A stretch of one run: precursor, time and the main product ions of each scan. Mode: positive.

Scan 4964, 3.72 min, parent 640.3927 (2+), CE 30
159.0656(8)  166.1589(9)  184.0736(12)  202.1074(22)  216.1228(100)  217.1261(9)  284.1853(11)  284.6837(13)  285.1829(13)  298.2014(19)  325.7232(9)  391.7436(28)  392.2445(10)  426.2718(9)  432.7817(18)  433.2862(11)  485.2848(15)  499.3015(12)  527.1877(7)  528.1897(8)  533.3314(29)  533.8361(17)  583.2487(8)  584.2517(33)  640.4022(45)  699.4084(9)  982.5833(19)  983.5854(14)

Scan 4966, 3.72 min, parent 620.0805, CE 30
184.0731(100)

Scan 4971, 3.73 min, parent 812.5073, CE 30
86.0965(4)  184.0731(100)  812.4997(5)

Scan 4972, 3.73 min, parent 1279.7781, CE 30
159.0655(8)  166.1591(19)  202.1069(9)  216.1227(100)  216.1496(4)  217.1259(3)  242.1400(5)  255.1587(3)  285.1812(12)  298.2010(28)  311.1945(3)  324.2167(4)  367.2601(8)  485.2787(3)  499.3018(22)  581.3794(19)  782.4717(11)  864.5515(20)  1065.6638(18)  1279.7783(91)

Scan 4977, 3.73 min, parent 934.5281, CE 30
184.0731(100)  185.0774(4)

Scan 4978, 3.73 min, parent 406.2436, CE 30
123.1174(100)  147.1289(45)  184.0734(47)  199.2443(44)  271.0819(60)

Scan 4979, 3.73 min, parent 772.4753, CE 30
184.0731(100)  772.4647(5)

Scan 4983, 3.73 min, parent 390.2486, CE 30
115.0743(48)  147.6924(47)  149.0229(100)

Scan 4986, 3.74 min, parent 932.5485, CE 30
184.0731(100)

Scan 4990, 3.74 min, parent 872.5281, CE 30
184.0731(100)  185.0766(4)

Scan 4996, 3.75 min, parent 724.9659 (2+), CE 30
166.1587(10)  184.0731(25)  184.1694(24)  202.1071(14)  216.1228(48)  284.1856(7)  285.1804(9)  298.2008(9)  325.7230(8)  375.7659(8)  385.2700(7)  476.3171(16)  476.8185(8)  485.2872(9)  517.3557(12)  517.8603(7)  533.3314(5)  574.3715(14)  574.8724(7)  617.9072(13)  618.4077(11)  724.9661(100)  768.4658(6)  868.5536(8)  982.5786(6)  1151.7295(12)  1152.7289(7)  1265.7668(6)

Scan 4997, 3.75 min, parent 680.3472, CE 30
184.0732(18)  337.0229(3)  393.0838(9)  525.1794(27)  581.2428(100)  582.2482(9)  637.3044(52)  638.3090(5)

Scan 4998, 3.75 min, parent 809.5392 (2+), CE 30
166.1588(12)  184.0732(56)  184.1693(61)  202.1068(14)  285.1808(13)  302.1956(10)  385.2685(17)  467.3555(6)  476.3193(7)  476.8166(6)  485.2864(6)  517.3550(12)  517.8553(10)  617.9052(15)  618.4076(12)  658.9456(25)  659.4452(21)  659.9473(9)  668.4471(6)  759.4939(14)  759.9952(14)  760.4933(6)  809.5394(100)  811.0458(7)  1151.7316(17)  1152.7357(13)  1434.9117(11)  1435.9111(12)

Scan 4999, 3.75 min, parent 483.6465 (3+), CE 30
184.1333(24)  184.1693(20)  202.1069(51)  215.1684(10)  216.1227(66)  234.1784(14)  264.6675(13)  284.1845(26)  284.6824(63)  285.1834(38)  291.1938(14)  334.7270(66)  335.2292(19)  389.0949(10)  391.7443(52)  392.2493(11)  412.2747(58)  412.6073(32)  423.2986(15)  450.6189(17)  483.6459(100)  485.2864(36)  576.3703(27)  576.8750(20)  585.3737(45)  586.3826(16)  699.4066(22)

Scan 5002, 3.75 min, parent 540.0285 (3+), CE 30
177.1121(10)  184.0727(9)  184.1695(15)  202.1075(19)  234.1776(9)  284.1851(15)  284.6815(23)  285.1821(7)  325.7233(8)  327.2018(17)  334.7278(47)  335.2288(20)  375.7673(17)  426.2729(13)  439.6349(15)  439.9667(7)  476.3168(26)  476.8187(11)  485.2865(12)  506.6644(27)  506.9999(17)  507.3356(13)  540.0292(100)  567.3642(6)  585.3724(26)  586.3782(8)  717.9584(7)  868.5526(19)

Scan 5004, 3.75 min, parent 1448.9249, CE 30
160.9941(5)  166.1586(13)  184.1694(29)  202.1077(7)  216.1231(18)  284.1862(3)  285.1801(14)  298.2014(13)  302.1930(3)  324.2179(3)  367.2596(5)  385.2700(12)  467.3495(7)  499.3022(9)  568.3629(4)  581.3793(7)  650.4386(3)  668.4492(7)  750.5270(5)  782.4745(9)  864.5503(5)  951.6107(6)  1033.7076(3)  1065.6505(6)  1147.7469(8)  1234.8027(4)  1348.8412(7)  1448.9250(100)

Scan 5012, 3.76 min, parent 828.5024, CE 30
184.0731(100)

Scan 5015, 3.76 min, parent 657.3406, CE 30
76.0087(7)  123.0813(6)  184.0732(31)  395.0916(10)  527.1871(15)  528.1896(22)  583.2487(53)  584.2528(100)  585.2482(7)  639.3163(14)  640.3146(66)

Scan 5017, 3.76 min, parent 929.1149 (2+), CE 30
166.1593(8)  184.0728(100)  184.1695(14)  185.0764(8)  185.6105(4)  285.1798(5)  333.0319(4)  341.2450(11)  485.2855(5)  659.4575(5)  715.2712(5)  759.9981(5)  929.1139(36)  1396.0653(6)

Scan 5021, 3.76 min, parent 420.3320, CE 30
97.0644(53)  171.1381(87)  184.0728(100)  227.1324(47)

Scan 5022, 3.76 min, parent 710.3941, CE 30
136.0909(7)  145.8809(8)  184.0733(100)  204.1190(7)  277.7831(10)  303.3517(8)  526.3613(11)  527.3629(20)  651.3591(13)

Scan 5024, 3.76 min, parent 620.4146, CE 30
184.0732(100)

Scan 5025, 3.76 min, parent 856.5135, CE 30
184.0731(100)  185.0769(3)

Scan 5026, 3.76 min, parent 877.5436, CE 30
184.0730(100)  185.0759(5)

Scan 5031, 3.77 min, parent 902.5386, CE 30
184.0731(100)

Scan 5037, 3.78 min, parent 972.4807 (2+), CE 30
184.0741(21)  184.1706(7)  187.0895(7)  327.9855(8)  581.2424(52)  582.2483(16)  637.3054(100)  638.3095(24)  641.6769(7)  1217.9263(8)  1617.3723(8)

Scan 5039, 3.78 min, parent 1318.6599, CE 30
184.0733(100)  205.5575(43)

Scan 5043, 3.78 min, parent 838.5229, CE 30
184.0731(100)  185.0767(4)  838.5228(3)

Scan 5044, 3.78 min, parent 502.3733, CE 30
59.0604(96)  101.8542(92)  127.1137(88)  148.0029(100)  171.8148(87)

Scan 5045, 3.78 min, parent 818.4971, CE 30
86.0963(5)  184.0731(100)

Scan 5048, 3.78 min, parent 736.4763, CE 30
184.0731(100)

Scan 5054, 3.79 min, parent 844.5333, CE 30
184.0730(100)  185.0770(4)

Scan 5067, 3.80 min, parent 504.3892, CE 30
58.6965(13)  59.0602(100)  88.1118(31)  93.1910(15)  112.6703(14)  135.0803(15)

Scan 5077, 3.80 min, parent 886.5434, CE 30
184.0731(100)  185.0759(3)

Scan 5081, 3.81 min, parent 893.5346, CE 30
184.0731(100)  185.0763(6)

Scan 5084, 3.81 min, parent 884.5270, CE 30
184.0730(100)

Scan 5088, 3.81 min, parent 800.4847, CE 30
86.0961(4)  184.0731(100)

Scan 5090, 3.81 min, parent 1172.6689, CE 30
176.0862(42)  184.0741(100)

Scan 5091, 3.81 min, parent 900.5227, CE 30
184.0731(100)  717.4704(5)

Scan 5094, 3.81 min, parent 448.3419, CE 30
88.0627(29)  88.1120(94)  89.0872(37)  95.0855(46)  186.1010(28)  304.2359(100)

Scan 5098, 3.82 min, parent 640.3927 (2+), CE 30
159.0649(7)  166.1587(6)  176.0914(4)  202.1071(20)  216.1227(100)  217.1261(8)  242.1380(5)  284.1851(8)  284.6826(11)  285.1825(10)  291.1930(5)  298.2008(18)  325.7220(7)  391.7431(25)  392.2441(9)  426.2713(5)  432.7823(17)  433.2848(9)  485.2856(14)  499.3010(10)  533.3321(29)  533.8346(15)  567.3633(4)  640.3926(57)  699.4040(10)  768.4620(6)  982.5834(25)  983.5867(11)

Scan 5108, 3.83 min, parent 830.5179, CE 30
184.0731(100)

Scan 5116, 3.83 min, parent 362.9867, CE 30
99.0443(100)  109.1007(62)  109.9337(49)  123.1168(76)  196.9851(46)  202.1080(53)

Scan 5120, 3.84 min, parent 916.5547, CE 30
184.0731(100)

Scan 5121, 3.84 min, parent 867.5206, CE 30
184.0731(100)  185.0765(6)

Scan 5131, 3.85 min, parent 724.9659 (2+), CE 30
166.1579(9)  184.0731(29)  184.1694(23)  202.1074(18)  216.1228(45)  284.1847(7)  285.1802(13)  298.2009(12)  325.7220(9)  375.7692(8)  426.2761(7)  432.7812(7)  467.3155(7)  476.3161(18)  476.8190(9)  485.2847(7)  517.3551(16)  517.8553(10)  533.3315(7)  574.3694(11)  617.9054(24)  618.4094(12)  724.9657(100)  768.4606(7)  868.5585(8)  982.5773(6)  1151.7329(13)  1152.7296(8)

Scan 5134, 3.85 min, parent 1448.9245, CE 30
160.9938(6)  166.1586(13)  184.1693(32)  202.1070(7)  209.0701(3)  216.1221(13)  285.1809(16)  298.2008(14)  302.1967(4)  324.2175(4)  367.2569(11)  385.2707(7)  467.3465(5)  499.3050(13)  568.3591(6)  581.3831(7)  650.4370(3)  668.4466(6)  750.5138(3)  782.4772(10)  864.5670(6)  951.6426(6)  1033.7136(4)  1065.6598(11)  1147.7303(7)  1234.8093(5)  1348.8176(6)  1448.9237(100)

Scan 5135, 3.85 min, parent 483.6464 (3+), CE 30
159.0673(16)  185.1288(73)  186.1316(39)  202.1071(36)  216.1229(45)  284.1809(19)  284.6839(63)  285.1863(34)  334.7288(34)  337.3316(62)  339.3448(19)  391.7418(46)  412.2731(54)  412.6079(39)  444.5291(18)  450.6137(17)  483.6463(100)  585.3786(33)  586.3728(18)  853.8067(16)

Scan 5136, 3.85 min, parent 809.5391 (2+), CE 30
166.1588(4)  184.0731(65)  184.1691(31)  185.0762(6)  185.1719(3)  202.1073(10)  284.1852(4)  285.1805(6)  302.1962(10)  308.6609(3)  366.7650(4)  367.2586(3)  385.2704(9)  485.2845(4)  517.3551(10)  617.9095(17)  618.4104(6)  658.9429(16)  659.4424(8)  668.4510(8)  759.4931(12)  760.0007(7)  809.5384(100)  868.5449(7)  1151.7306(12)  1152.7325(6)  1434.9037(11)  1435.9099(6)

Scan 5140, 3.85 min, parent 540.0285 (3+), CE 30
177.1129(27)  184.0728(33)  184.1704(34)  186.0798(22)  214.5770(20)  327.2005(62)  334.7299(58)  335.2273(23)  375.7675(37)  439.6395(27)  476.3176(31)  476.8142(23)  506.6731(34)  507.3447(19)  540.0292(100)  585.3697(29)  779.7870(18)

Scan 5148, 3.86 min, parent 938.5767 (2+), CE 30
166.1594(22)  184.0734(56)  184.1695(35)  202.1075(19)  216.1226(68)  217.1274(9)  285.1812(25)  298.2004(10)  367.2617(9)  385.2704(15)  485.2827(11)  499.3061(10)  589.3736(8)  617.9116(9)  689.9268(8)  690.4274(14)  730.9676(9)  746.9437(8)  747.4379(9)  787.9866(10)  831.5170(8)  832.0262(16)  938.5739(100)  940.0814(17)  1152.7471(8)  1578.9413(9)  1579.9602(11)  1693.9989(12)

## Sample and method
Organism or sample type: Caenorhabditis elegans
MS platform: Thermo Orbitrap ID-X Tribrid
Time: day 1 adult
Genotype: wild type
Method: positive mode lipidomics, C18
Medium: NGM plates with OP50, 51 mM NaCl
Material: whole worms (day 1 adults)
This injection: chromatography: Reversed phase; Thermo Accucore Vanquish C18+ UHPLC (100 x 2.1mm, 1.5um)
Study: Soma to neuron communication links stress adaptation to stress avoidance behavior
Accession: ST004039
